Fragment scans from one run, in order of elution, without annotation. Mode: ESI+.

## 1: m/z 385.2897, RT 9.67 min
x: [92.0566, 104.1036, 121.0153, 131.0020, 136.0566, 142.9982, 159.0794, 167.0204, 171.0336, 171.0934, 184.0205, 206.1174, 217.0243, 228.9346, 229.9173, 235.9863, 237.1097, 267.1723, 271.1615, 279.9267, 290.0900, 302.1376, 317.1748, 324.3253, 332.2108, 343.2266, 367.2604, 385.2899]
y: [5, 6, 5, 11, 6, 5, 5, 7, 7, 6, 5, 7, 7, 6, 6, 5, 5, 5, 5, 5, 7, 6, 9, 9, 5, 6, 6, 100]

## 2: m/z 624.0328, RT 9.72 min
x: [455.9873, 477.9875, 540.0048, 558.0167, 622.0289]
y: [4, 5, 10, 4, 100]

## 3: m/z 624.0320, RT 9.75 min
x: [393.9680, 475.9929, 477.9887, 540.0062, 558.0150, 622.0300]
y: [4, 3, 6, 11, 4, 100]

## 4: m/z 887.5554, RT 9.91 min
x: [101.0679, 136.0775, 139.1757, 217.1973, 267.2686, 268.2729, 283.0186, 287.2394, 341.3065, 342.3217, 362.2733, 427.8137, 491.1975, 516.2542, 523.4965, 603.5320, 627.5306, 628.5347, 629.5524, 630.5853, 655.6735, 666.3727, 700.8910, 726.1632, 773.4164, 805.4507, 885.5391, 887.5441]
y: [11, 12, 11, 11, 14, 14, 32, 12, 29, 17, 11, 11, 12, 12, 11, 26, 100, 44, 22, 11, 11, 13, 12, 11, 11, 11, 19, 14]

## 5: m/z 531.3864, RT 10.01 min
x: [123.0490, 135.0788, 149.0707, 162.9966, 186.9824, 218.0224, 242.1499, 275.2382, 285.1723, 290.9381, 292.1706, 327.0439, 335.1739, 345.2059, 353.1644, 354.1562, 355.3070, 356.9445, 357.2980, 367.2033, 370.0806, 374.0462, 383.1736, 385.0849, 421.1399, 506.3495, 516.1323, 531.3857]
y: [10, 13, 11, 11, 12, 11, 10, 12, 13, 13, 12, 14, 11, 12, 10, 11, 10, 10, 12, 10, 11, 13, 15, 12, 10, 10, 11, 100]

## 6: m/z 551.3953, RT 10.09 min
x: [109.0998, 112.0270, 123.1175, 131.0013, 135.1155, 149.0121, 163.1446, 175.1500, 184.0730, 197.1177, 206.1232, 223.0495, 243.1419, 244.1440, 263.2357, 319.1941, 320.1967, 321.2058, 337.2039, 337.2742, 338.2087, 355.2174, 369.3364, 374.2565, 374.7576, 375.2568, 393.2321, 394.2321]
y: [6, 25, 5, 57, 5, 22, 5, 5, 12, 70, 33, 13, 59, 5, 16, 48, 20, 5, 66, 6, 19, 6, 8, 100, 55, 14, 6, 5]

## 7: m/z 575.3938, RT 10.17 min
x: [107.0843, 131.0014, 145.0115, 149.0081, 175.0958, 176.1531, 187.0889, 197.1209, 206.1219, 212.1132, 221.1176, 243.1437, 263.2343, 319.1918, 337.2044, 338.2000, 343.1859, 363.1487, 367.1890, 374.2493, 374.7576, 396.7080, 398.2577, 398.7561, 399.2580, 478.3191, 515.3128, 518.2999]
y: [12, 40, 10, 20, 16, 10, 11, 13, 15, 12, 100, 17, 13, 44, 20, 12, 10, 11, 16, 15, 21, 10, 53, 46, 31, 18, 20, 11]

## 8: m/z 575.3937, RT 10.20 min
x: [96.0848, 131.0011, 131.0885, 147.1204, 175.0902, 184.0694, 197.1153, 203.1755, 209.1163, 218.1230, 221.1192, 225.0872, 255.0139, 263.2379, 319.1910, 331.1836, 337.2059, 343.1902, 367.1888, 369.3318, 375.7800, 386.2454, 398.2582, 398.7563, 399.2466, 478.3317, 504.3314, 515.3139]
y: [11, 14, 19, 12, 11, 16, 11, 21, 20, 20, 100, 11, 11, 11, 39, 10, 22, 18, 15, 12, 11, 15, 42, 24, 17, 26, 15, 20]

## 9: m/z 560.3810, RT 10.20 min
x: [109.1027, 131.0016, 133.1037, 151.1439, 172.0956, 184.0706, 197.1174, 209.1180, 215.0169, 223.0510, 228.9978, 231.0171, 243.0175, 257.0312, 263.2345, 264.2323, 313.0945, 319.1890, 335.1665, 336.1692, 337.2051, 343.1922, 353.1823, 374.2522, 386.2553, 386.7580, 409.1913, 411.1986]
y: [21, 20, 18, 19, 20, 22, 31, 78, 28, 16, 19, 16, 26, 14, 39, 15, 17, 15, 100, 13, 40, 18, 17, 22, 69, 22, 13, 23]

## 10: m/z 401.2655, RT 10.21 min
x: [95.0839, 128.0372, 129.0690, 131.0874, 133.0997, 135.1144, 145.1023, 147.1121, 161.1336, 171.1158, 185.1355, 197.1294, 201.1729, 213.1637, 215.0236, 215.1793, 231.0130, 252.0712, 267.2251, 269.2299, 283.2464, 311.2310, 319.1874, 337.2019, 355.2132, 357.9981, 399.3092, 401.2632]
y: [16, 12, 15, 19, 17, 25, 15, 22, 22, 20, 23, 16, 12, 22, 13, 13, 14, 11, 12, 14, 13, 31, 15, 31, 18, 11, 21, 100]

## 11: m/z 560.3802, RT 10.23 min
x: [93.0733, 109.0993, 131.0008, 149.0099, 184.0723, 201.0020, 209.0870, 209.1177, 229.0055, 245.2254, 257.0342, 259.0280, 263.2365, 319.1909, 333.1552, 335.1636, 337.2016, 337.2719, 338.1769, 343.1945, 353.1688, 374.2556, 374.7595, 386.2553, 386.7596, 409.1969, 411.2093, 413.2013]
y: [18, 35, 36, 23, 32, 18, 18, 100, 23, 46, 30, 23, 47, 32, 27, 61, 28, 19, 17, 27, 16, 37, 17, 69, 25, 18, 29, 18]

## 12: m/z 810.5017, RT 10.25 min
x: [124.9984, 146.9822, 184.0724, 185.0714, 186.0786, 319.1941, 320.1937, 337.2038, 338.2069, 343.1924, 355.2148, 375.2169, 383.2002, 393.2320, 393.7362, 394.2324, 411.1998, 417.2182, 453.2096, 454.8072, 456.2256, 457.2258, 477.2307, 625.5264, 626.5064, 627.5358, 628.5299, 808.5782]
y: [4, 8, 100, 13, 7, 43, 10, 63, 15, 5, 7, 5, 4, 37, 7, 16, 10, 5, 4, 4, 67, 15, 4, 5, 4, 4, 4, 8]

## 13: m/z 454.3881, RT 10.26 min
x: [121.0984, 127.0079, 128.9487, 130.9975, 144.1033, 177.1732, 181.1551, 194.0024, 199.0531, 199.1065, 224.0601, 226.1219, 229.0028, 247.0994, 257.0349, 269.1737, 283.1801, 319.1909, 320.1934, 333.1656, 334.1581, 335.1669, 337.2018, 338.2062, 339.2308, 390.1830, 391.1877, 454.3872]
y: [12, 10, 11, 10, 21, 13, 10, 14, 16, 10, 10, 10, 11, 10, 10, 11, 10, 26, 17, 12, 15, 41, 100, 20, 12, 10, 10, 62]

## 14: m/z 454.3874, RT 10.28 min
x: [101.1101, 111.1119, 130.9964, 137.1291, 169.0743, 181.0218, 195.0092, 203.1823, 213.0351, 213.1144, 215.1335, 221.0784, 240.1043, 259.9675, 270.1084, 319.1915, 320.1969, 324.2034, 333.1468, 335.1665, 336.1623, 337.2049, 338.2059, 353.2679, 355.2137, 363.2198, 431.1427, 454.3867]
y: [15, 15, 24, 16, 15, 15, 14, 21, 16, 15, 17, 20, 15, 15, 15, 100, 19, 17, 15, 18, 14, 86, 31, 16, 21, 19, 16, 80]

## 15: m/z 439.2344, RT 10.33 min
x: [95.0828, 104.9990, 137.0171, 152.1432, 156.0516, 158.9940, 163.1160, 176.0595, 184.0709, 193.0119, 213.9858, 239.0874, 247.2149, 267.1756, 274.1133, 303.1902, 319.1928, 320.1990, 321.1960, 321.2248, 336.2153, 337.2021, 338.2079, 339.2137, 341.3035, 355.2210, 369.2004, 371.2837]
y: [5, 5, 5, 5, 5, 6, 6, 6, 5, 5, 5, 7, 5, 5, 6, 11, 62, 25, 7, 6, 5, 100, 30, 6, 6, 8, 6, 6]

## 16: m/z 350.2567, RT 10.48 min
x: [95.0839, 112.0275, 112.9889, 121.0862, 125.0062, 130.9656, 131.0003, 132.0047, 149.0077, 188.0317, 192.0207, 221.1072, 223.0458, 226.1697, 231.1410, 240.1381, 277.0971, 283.1662, 293.2172, 295.1913, 296.2004, 307.2655, 313.2036, 314.2062, 316.2188, 323.1756, 331.2168, 337.2076]
y: [15, 34, 13, 11, 11, 9, 72, 12, 15, 9, 9, 9, 78, 9, 17, 10, 8, 8, 9, 54, 14, 9, 100, 16, 11, 13, 82, 17]

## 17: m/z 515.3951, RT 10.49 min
x: [95.0848, 96.0889, 112.0283, 131.0009, 149.0127, 164.9820, 223.0503, 223.1568, 231.1410, 232.1397, 240.1459, 295.1953, 296.1995, 299.1805, 313.2038, 313.2729, 314.2105, 331.2129, 335.2178, 350.2563, 350.7591, 351.2588, 359.2659, 362.2623, 387.2411, 388.2411, 405.2517, 478.3224]
y: [10, 13, 34, 29, 16, 8, 53, 9, 70, 12, 12, 33, 8, 17, 45, 11, 17, 40, 9, 100, 57, 12, 11, 12, 34, 16, 9, 9]

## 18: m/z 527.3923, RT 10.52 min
x: [98.9859, 112.0296, 131.0009, 155.0078, 173.0220, 184.0729, 193.0010, 197.1192, 223.0468, 231.1439, 267.2589, 295.1934, 319.1899, 331.2079, 337.2071, 338.2067, 341.3057, 342.3068, 343.3083, 354.3012, 355.2936, 362.2593, 362.7928, 363.2555, 395.1243, 405.2487, 407.1985, 439.1429]
y: [10, 8, 10, 15, 15, 9, 8, 13, 10, 18, 14, 12, 16, 13, 9, 8, 100, 29, 8, 13, 10, 23, 9, 10, 8, 14, 11, 8]

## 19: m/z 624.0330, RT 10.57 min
x: [393.9684, 475.9916, 477.9899, 540.0055, 541.0060, 558.0164, 622.0287]
y: [4, 3, 6, 15, 3, 5, 100]

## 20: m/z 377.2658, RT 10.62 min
x: [112.0221, 117.0709, 119.0791, 133.0278, 149.0927, 159.1147, 173.0098, 180.1446, 190.0101, 213.1601, 225.0160, 264.2677, 276.1373, 293.1781, 293.9573, 301.2185, 311.1878, 312.1889, 313.2090, 329.1523, 329.1971, 334.1984, 337.2075, 338.2052, 339.2176, 345.1951, 375.3063, 377.2640]
y: [8, 8, 7, 9, 16, 15, 8, 7, 8, 8, 8, 13, 9, 71, 8, 9, 100, 17, 12, 8, 34, 8, 9, 12, 9, 9, 8, 22]

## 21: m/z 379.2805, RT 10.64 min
x: [88.0156, 107.0834, 109.9152, 123.1198, 134.9933, 147.1125, 149.1267, 184.0721, 201.0928, 223.0492, 235.0794, 244.1487, 264.2773, 277.1105, 277.1966, 289.2639, 293.1780, 311.1866, 312.1921, 324.1963, 329.1964, 330.2010, 331.2165, 339.2180, 340.2182, 341.2609, 377.2620, 379.2805]
y: [14, 15, 13, 14, 31, 22, 12, 32, 12, 21, 13, 20, 18, 13, 12, 18, 100, 93, 41, 12, 17, 18, 15, 12, 16, 12, 33, 49]

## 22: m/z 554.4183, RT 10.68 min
x: [112.0273, 121.0996, 131.0013, 149.0113, 184.0723, 197.1191, 198.1277, 207.1314, 223.0482, 243.1406, 244.1488, 265.2485, 266.2595, 321.2067, 322.2081, 337.2035, 339.2192, 340.2220, 341.2255, 357.2318, 375.2631, 375.7593, 376.2715, 376.7731, 377.2732, 377.7754, 395.2476, 396.2496]
y: [88, 9, 37, 14, 6, 11, 9, 10, 34, 6, 90, 8, 7, 28, 9, 9, 46, 15, 6, 7, 12, 8, 100, 39, 23, 8, 13, 6]

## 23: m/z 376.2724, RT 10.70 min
x: [93.0696, 95.0822, 100.9900, 109.0982, 112.0281, 112.9911, 131.0003, 149.0103, 153.1310, 163.1517, 167.0214, 205.1908, 223.0466, 224.0506, 244.1490, 245.1534, 251.1290, 265.2457, 293.1779, 311.1860, 320.2001, 321.2092, 322.2104, 325.2029, 337.2056, 339.2198, 340.2234, 357.2298]
y: [6, 6, 7, 7, 47, 9, 64, 34, 6, 6, 6, 7, 58, 10, 13, 9, 6, 13, 6, 6, 6, 100, 14, 6, 10, 97, 31, 14]

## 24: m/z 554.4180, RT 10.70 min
x: [95.0868, 103.0242, 109.0987, 112.0270, 131.0016, 153.1318, 197.1202, 207.1304, 223.0491, 224.0521, 244.1504, 244.2418, 247.2369, 265.2508, 319.1906, 321.2087, 322.2075, 337.2063, 339.2199, 340.2230, 357.2266, 375.2645, 375.7672, 376.2714, 376.7732, 377.2767, 395.2494, 413.2600]
y: [6, 9, 7, 63, 23, 7, 17, 7, 21, 8, 100, 6, 6, 9, 8, 30, 12, 8, 42, 9, 16, 16, 16, 86, 16, 19, 9, 8]

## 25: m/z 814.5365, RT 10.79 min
x: [124.9997, 184.0727, 185.0768, 194.0013, 207.9979, 321.2077, 337.2003, 339.2198, 339.2671, 340.2268, 341.2292, 341.3066, 357.2286, 358.2383, 395.2437, 396.2494, 413.2203, 458.2408, 459.2421, 627.5331, 628.5312, 629.5511, 630.5492, 812.6111]
y: [4, 100, 10, 3, 5, 19, 3, 24, 3, 6, 4, 7, 5, 4, 15, 3, 5, 52, 8, 6, 4, 8, 4, 5]

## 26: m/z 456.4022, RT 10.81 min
x: [95.0790, 112.9878, 118.9227, 121.0942, 128.9803, 131.0007, 144.1024, 218.0725, 224.1062, 229.0522, 231.0173, 240.1011, 267.0815, 280.1701, 295.1937, 321.2085, 337.2007, 339.2160, 340.0963, 340.2361, 357.2266, 367.1951, 385.1788, 386.2850, 395.2479, 395.3024, 397.3352, 456.3998]
y: [15, 20, 16, 15, 15, 21, 15, 17, 17, 16, 15, 24, 21, 19, 27, 78, 30, 65, 17, 19, 17, 52, 16, 21, 28, 15, 26, 100]

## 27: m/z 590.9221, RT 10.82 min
x: [104.1075, 121.1030, 173.0856, 184.0710, 202.1085, 241.0148, 242.9467, 282.2961, 294.1790, 319.1917, 337.2076, 343.1972, 376.2745, 387.2518, 401.7466, 417.7841, 420.3141, 427.2833, 450.3065, 474.2068, 505.2186, 506.3548, 507.3522, 533.2518, 534.2617, 582.3676, 588.3045, 589.4045]
y: [64, 48, 39, 57, 40, 39, 39, 40, 40, 58, 73, 41, 40, 40, 52, 40, 66, 41, 62, 53, 42, 82, 49, 100, 42, 48, 50, 59]

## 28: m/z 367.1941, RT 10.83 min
x: [97.9661, 98.9721, 117.0614, 119.0167, 131.0147, 133.0311, 139.0069, 147.1199, 160.1205, 170.0279, 170.0902, 171.1144, 173.0463, 175.0207, 183.1172, 191.0356, 192.0433, 207.0745, 219.0678, 221.1634, 247.0555, 249.0813, 291.1284, 299.1369, 317.2106, 319.2520, 323.2343, 367.1925]
y: [8, 8, 6, 5, 5, 5, 9, 9, 7, 5, 6, 7, 6, 5, 7, 9, 5, 6, 6, 5, 7, 10, 8, 9, 7, 5, 6, 100]

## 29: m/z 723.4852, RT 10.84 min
x: [184.0718, 367.1923, 367.2793, 368.1949, 379.2823]
y: [16, 100, 3, 28, 5]

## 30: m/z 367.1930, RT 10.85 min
x: [97.9680, 105.0012, 124.1066, 131.0026, 139.0076, 145.0315, 157.0153, 159.1140, 163.1575, 171.1222, 173.1327, 183.0421, 184.0408, 191.0369, 192.0456, 216.9864, 219.0668, 231.0656, 233.0818, 246.0867, 281.1825, 305.2271, 312.1374, 313.1086, 319.1851, 338.2050, 365.1588, 367.1920]
y: [9, 7, 7, 9, 7, 7, 7, 9, 6, 12, 6, 7, 6, 11, 7, 7, 10, 9, 6, 9, 10, 8, 6, 6, 8, 10, 6, 100]

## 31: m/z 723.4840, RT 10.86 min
x: [184.0714, 185.0714, 236.1547, 271.1396, 319.1956, 321.2072, 337.2029, 340.2248, 367.1936, 368.1975, 379.2760, 385.2031, 419.7811, 469.1755]
y: [19, 4, 3, 5, 4, 3, 3, 3, 100, 31, 12, 3, 3, 3]

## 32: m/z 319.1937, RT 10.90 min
x: [95.0867, 97.9689, 107.0867, 109.1028, 110.9441, 110.9779, 111.1181, 111.9820, 121.1015, 124.9854, 128.9878, 133.0344, 134.0353, 135.1121, 161.1329, 161.1519, 168.0432, 169.1001, 171.0388, 172.0346, 178.1201, 221.2314, 263.2346, 270.1181, 311.7682, 317.1795, 317.2991, 319.1928]
y: [6, 9, 6, 8, 6, 16, 5, 6, 6, 8, 6, 11, 6, 8, 9, 6, 6, 6, 6, 6, 5, 7, 6, 6, 6, 11, 6, 100]

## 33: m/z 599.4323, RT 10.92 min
x: [319.1932, 320.1978, 321.2033, 321.2198, 337.2030, 338.2073, 355.2147, 356.2200, 543.3364]
y: [81, 20, 4, 3, 100, 25, 7, 4, 7]

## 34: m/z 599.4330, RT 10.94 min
x: [319.1933, 320.1969, 321.1985, 337.2039, 338.2066, 339.2050, 355.2156, 543.3411]
y: [75, 18, 3, 100, 22, 4, 10, 8]

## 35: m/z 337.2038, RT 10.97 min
x: [122.9731, 130.9984, 142.9967, 150.9782, 151.0043, 153.0205, 154.9983, 157.0163, 164.9979, 167.0071, 167.0385, 169.0137, 170.9932, 172.9899, 179.0073, 181.0199, 184.9828, 185.0102, 186.9881, 189.0078, 191.0035, 197.0304, 199.0008, 225.0317, 267.0909, 319.1896, 320.1957, 337.2016]
y: [23, 31, 27, 19, 21, 27, 30, 27, 21, 33, 19, 30, 70, 27, 26, 23, 32, 39, 22, 56, 25, 20, 37, 20, 19, 54, 37, 100]

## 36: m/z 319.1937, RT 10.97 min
x: [95.0820, 98.9734, 105.0725, 109.1006, 111.0762, 115.9743, 119.0682, 119.0891, 123.1130, 133.1028, 135.1170, 137.0661, 147.1149, 149.0635, 163.1430, 168.0535, 172.0372, 186.0447, 187.0913, 189.1440, 191.1144, 206.0978, 221.0568, 257.1043, 260.0765, 287.1520, 311.8842, 319.1927]
y: [6, 7, 7, 10, 6, 11, 7, 10, 6, 11, 6, 6, 7, 8, 10, 11, 6, 7, 8, 6, 7, 6, 6, 11, 8, 7, 7, 100]

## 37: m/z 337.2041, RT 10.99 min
x: [95.0877, 98.9768, 131.0003, 132.9963, 140.9828, 143.0001, 150.9758, 152.9931, 153.0217, 157.0157, 165.0197, 167.0138, 169.0164, 170.9940, 172.9917, 174.9908, 182.9913, 184.9834, 185.0102, 187.0047, 190.9993, 198.9996, 199.0306, 209.0125, 225.0383, 319.1929, 335.1726, 337.2027]
y: [24, 20, 33, 20, 26, 31, 22, 20, 25, 38, 33, 40, 48, 97, 30, 42, 21, 29, 38, 22, 19, 38, 19, 26, 29, 79, 23, 100]

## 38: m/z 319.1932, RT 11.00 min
x: [97.9655, 107.0874, 109.1012, 113.9195, 132.0314, 133.0979, 135.1206, 137.0251, 147.1186, 154.0271, 159.0493, 161.1369, 169.0586, 169.1078, 171.0518, 172.0391, 175.1509, 193.1558, 200.9303, 204.0711, 207.1073, 208.1110, 234.1282, 237.0730, 240.1534, 257.0841, 303.1973, 319.1928]
y: [19, 15, 16, 9, 9, 15, 10, 10, 17, 11, 11, 8, 9, 11, 12, 10, 17, 12, 9, 9, 10, 8, 13, 9, 9, 10, 9, 100]

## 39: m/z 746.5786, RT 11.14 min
x: [95.0855, 111.1139, 155.0068, 184.0728, 185.0764, 185.1303, 186.0761, 215.0324, 239.2251, 244.9951, 245.2206, 263.2378, 267.2649, 271.1265, 277.1865, 306.2776, 310.3058, 311.3080, 336.2570, 342.2983, 370.2080, 420.1100, 426.8143, 544.7690, 603.5276, 604.5354, 605.5479, 606.5442]
y: [4, 3, 4, 100, 9, 3, 5, 4, 4, 3, 5, 8, 7, 4, 3, 4, 3, 4, 4, 4, 3, 4, 4, 3, 58, 28, 34, 12]

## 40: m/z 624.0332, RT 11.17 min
x: [413.9759, 475.9951, 477.9889, 540.0045, 558.0164, 622.0284, 624.0333]
y: [3, 3, 5, 12, 5, 100, 4]

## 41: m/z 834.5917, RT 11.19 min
x: [146.9797, 184.0722, 185.0733, 319.1993, 341.3007, 506.3614, 575.5052, 576.5096, 577.5181, 578.5168, 629.5594, 649.5188, 650.3419, 650.5122, 651.5292, 652.5278, 652.5809, 653.5398, 654.5428, 749.5277, 772.4798, 773.5025, 774.5137, 774.5753, 775.5212, 776.5497, 832.5740, 834.5961]
y: [37, 100, 10, 10, 15, 11, 18, 8, 14, 10, 9, 21, 8, 14, 27, 24, 12, 13, 11, 9, 9, 27, 9, 16, 18, 12, 24, 28]

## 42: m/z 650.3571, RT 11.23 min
x: [138.0529, 144.0630, 168.0628, 186.0765, 188.0122, 204.0856, 261.0272, 279.0347, 283.2826, 295.2017, 310.1579, 311.1695, 319.0463, 329.1788, 343.1815, 363.0623, 381.0742, 386.7682, 467.7914, 468.2974, 488.2971, 488.8120, 558.3008, 569.3250, 569.8363, 570.3391, 578.3384, 650.3560]
y: [27, 31, 18, 44, 19, 42, 29, 38, 24, 16, 32, 21, 16, 24, 16, 23, 19, 39, 52, 41, 19, 17, 16, 29, 20, 18, 24, 100]

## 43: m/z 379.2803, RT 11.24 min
x: [91.8829, 111.0006, 112.0831, 151.0186, 170.1524, 184.0721, 186.1396, 201.0797, 231.1078, 261.0401, 264.2669, 279.2160, 286.1309, 295.1928, 296.1951, 297.2242, 313.1565, 313.2031, 313.2951, 314.2085, 315.2277, 317.2154, 329.9656, 331.2130, 332.2166, 333.2448, 335.1447, 335.2527]
y: [7, 7, 10, 8, 8, 13, 7, 10, 8, 7, 14, 9, 8, 72, 9, 10, 8, 100, 9, 17, 7, 13, 8, 83, 14, 7, 7, 9]

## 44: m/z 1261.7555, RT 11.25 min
x: [126.0548, 138.0536, 144.0641, 168.0627, 186.0753, 187.0762, 204.0862, 205.0885, 366.1392, 367.1415, 368.1448, 572.5230]
y: [5, 5, 7, 5, 24, 5, 49, 4, 100, 18, 3, 6]

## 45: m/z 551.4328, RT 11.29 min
x: [78.0845, 115.9636, 142.9392, 184.0656, 257.2482, 295.0363, 295.1937, 300.3002, 313.2044, 314.2030, 319.1947, 331.2157, 332.2203, 335.0137, 337.1977, 343.2022, 345.1971, 346.2080, 379.1870, 400.1246, 411.3817, 416.8123, 423.3470, 425.3088, 479.3241, 506.3542, 507.3611, 549.4521]
y: [15, 14, 16, 14, 35, 17, 100, 16, 96, 32, 20, 97, 38, 14, 23, 31, 18, 24, 14, 14, 19, 16, 15, 21, 14, 19, 23, 15]

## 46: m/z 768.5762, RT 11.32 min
x: [133.1009, 138.0543, 141.1647, 146.9821, 164.0072, 168.0702, 184.0743, 186.0714, 189.1632, 257.2534, 270.2895, 282.2794, 341.3022, 478.3268, 563.5442, 586.5005, 603.5422, 605.4778, 627.5234, 628.5367, 629.4711, 629.5494, 631.5844, 707.4944, 709.5093, 710.5140, 766.4537, 768.5824]
y: [14, 12, 16, 15, 17, 9, 100, 11, 13, 12, 9, 10, 12, 16, 18, 14, 10, 9, 41, 21, 14, 13, 10, 10, 32, 17, 10, 53]

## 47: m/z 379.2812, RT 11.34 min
x: [85.9737, 119.0899, 119.9494, 124.9995, 170.9947, 183.0949, 184.0728, 184.1143, 186.0149, 197.0821, 199.0053, 209.0625, 261.1368, 264.2680, 282.0955, 293.8071, 295.1925, 296.1519, 296.1920, 296.2253, 298.2210, 313.2034, 314.2080, 331.2147, 332.2117, 334.2165, 343.2011, 349.2546]
y: [14, 12, 12, 16, 13, 15, 36, 14, 12, 12, 13, 15, 12, 24, 12, 13, 95, 12, 21, 17, 18, 94, 18, 100, 13, 12, 13, 14]

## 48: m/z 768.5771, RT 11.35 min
x: [146.9817, 156.0915, 175.1513, 184.0722, 185.0786, 186.0773, 264.2669, 301.1493, 313.2706, 330.2769, 341.3026, 395.3222, 427.8306, 469.6758, 532.3683, 563.5490, 564.5002, 627.5294, 628.5266, 629.5455, 630.5500, 689.7923, 709.5079, 710.5169, 711.5261, 725.4945, 766.5128, 768.5754]
y: [15, 12, 13, 100, 24, 13, 17, 13, 17, 25, 33, 12, 14, 12, 21, 23, 12, 23, 16, 24, 15, 14, 59, 15, 15, 19, 15, 41]

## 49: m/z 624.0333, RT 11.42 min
x: [455.9886, 475.9937, 477.9892, 540.0051, 558.0145, 622.0285, 624.0347]
y: [4, 3, 7, 14, 5, 100, 3]

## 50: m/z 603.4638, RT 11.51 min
x: [319.1888, 321.2089, 322.2129, 337.2055, 339.2195, 340.2253, 341.2276, 357.2288, 358.2363]
y: [5, 78, 14, 6, 100, 20, 3, 26, 3]

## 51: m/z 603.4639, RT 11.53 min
x: [319.1960, 321.2093, 322.2116, 323.2127, 325.2048, 337.2048, 339.2191, 340.2233, 341.2200, 357.2297, 358.2336, 359.2250, 362.2283]
y: [4, 78, 18, 4, 4, 13, 100, 23, 5, 26, 8, 4, 3]

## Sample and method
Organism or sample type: Mus musculus
Mass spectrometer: maXis
Preparation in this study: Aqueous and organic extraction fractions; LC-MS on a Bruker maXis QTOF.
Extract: aqueous
Title: Mouse dataset
